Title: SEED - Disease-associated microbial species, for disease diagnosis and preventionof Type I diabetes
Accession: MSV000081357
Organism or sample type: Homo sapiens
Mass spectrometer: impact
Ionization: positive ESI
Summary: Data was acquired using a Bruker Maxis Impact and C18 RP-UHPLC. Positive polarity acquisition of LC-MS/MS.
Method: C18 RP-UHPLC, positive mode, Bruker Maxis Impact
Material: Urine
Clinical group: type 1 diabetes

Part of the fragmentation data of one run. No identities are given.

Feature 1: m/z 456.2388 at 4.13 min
127.079, 7; 137.101, 5; 149.101, 100; 150.104, 12; 245.162, 29; 246.165, 6; 263.171, 5

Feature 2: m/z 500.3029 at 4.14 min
97.068, 7; 141.023, 23; 149.101, 36; 159.121, 7; 161.138, 9; 171.122, 8; 175.155, 8; 189.134, 7; 197.139, 7; 205.019, 6
211.154, 7; 213.170, 15; 245.162, 12; 253.203, 55; 254.206, 9; 255.218, 10; 271.214, 100; 272.218, 23; 285.121, 10; 289.226, 14
303.132, 12; 447.256, 11

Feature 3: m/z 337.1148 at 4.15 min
85.033, 6; 95.087, 8; 105.073, 7; 109.100, 5; 137.067, 5; 137.098, 7; 143.091, 4; 145.106, 4; 159.123, 6; 165.095, 100
166.097, 10; 176.945, 5; 177.094, 4; 201.060, 6; 232.938, 6; 243.149, 5; 245.115, 6; 248.121, 4; 250.950, 6; 258.970, 8
261.155, 5; 337.115, 56

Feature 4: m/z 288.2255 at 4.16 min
85.031, 45; 115.057, 24; 143.053, 30; 144.105, 7; 159.048, 7; 171.049, 26; 173.065, 9; 201.060, 100; 202.063, 6; 229.149, 6
288.225, 5

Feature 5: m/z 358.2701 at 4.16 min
84.085, 7; 85.032, 100; 95.089, 23; 105.036, 10; 107.088, 7; 109.105, 8; 119.088, 7; 121.104, 7; 133.105, 8; 135.120, 9
137.135, 16; 144.107, 25; 161.137, 13; 163.081, 15; 163.116, 7; 179.150, 9; 189.061, 7; 230.114, 7; 274.105, 7; 278.181, 7
356.253, 8; 358.268, 84

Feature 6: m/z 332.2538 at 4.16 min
85.031, 41; 105.037, 31; 106.040, 4; 133.104, 5; 144.107, 9; 145.052, 8; 145.105, 4; 149.064, 100; 150.068, 11; 153.132, 6
165.094, 14; 332.253, 31

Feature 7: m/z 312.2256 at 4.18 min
81.073, 6; 85.031, 100; 107.089, 4; 109.103, 5; 123.120, 5; 144.106, 12; 151.115, 7; 157.054, 5; 253.150, 6; 310.212, 4
312.225, 12

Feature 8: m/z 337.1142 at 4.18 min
85.031, 13; 137.100, 11; 145.105, 4; 146.103, 5; 158.931, 5; 165.095, 100; 166.098, 10; 167.099, 4; 199.004, 5; 214.921, 4
240.961, 4; 250.945, 11; 258.968, 9; 277.153, 5; 337.115, 48

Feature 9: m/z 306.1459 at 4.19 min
76.024, 10; 85.030, 10; 93.073, 5; 97.104, 11; 105.074, 6; 107.089, 6; 118.035, 16; 120.083, 5; 121.094, 9; 125.099, 51
130.052, 10; 131.088, 5; 149.099, 66; 150.104, 7; 158.104, 7; 162.097, 5; 180.107, 100; 181.111, 13; 200.116, 30; 218.128, 6
224.117, 6; 247.103, 6

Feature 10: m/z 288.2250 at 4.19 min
79.057, 5; 85.031, 27; 95.089, 5; 105.073, 5; 107.089, 5; 109.105, 5; 115.058, 28; 119.088, 5; 135.115, 5; 137.061, 5
143.052, 29; 147.085, 5; 157.100, 5; 158.101, 8; 159.047, 7; 171.049, 25; 173.063, 12; 173.140, 5; 175.117, 7; 189.134, 6
201.059, 100; 242.160, 8

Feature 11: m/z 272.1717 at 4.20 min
152.066, 13; 165.074, 13; 166.081, 6; 167.090, 100; 168.093, 13

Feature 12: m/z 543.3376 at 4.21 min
88.078, 6; 167.090, 100; 168.093, 14; 183.085, 8; 272.172, 25; 273.175, 5
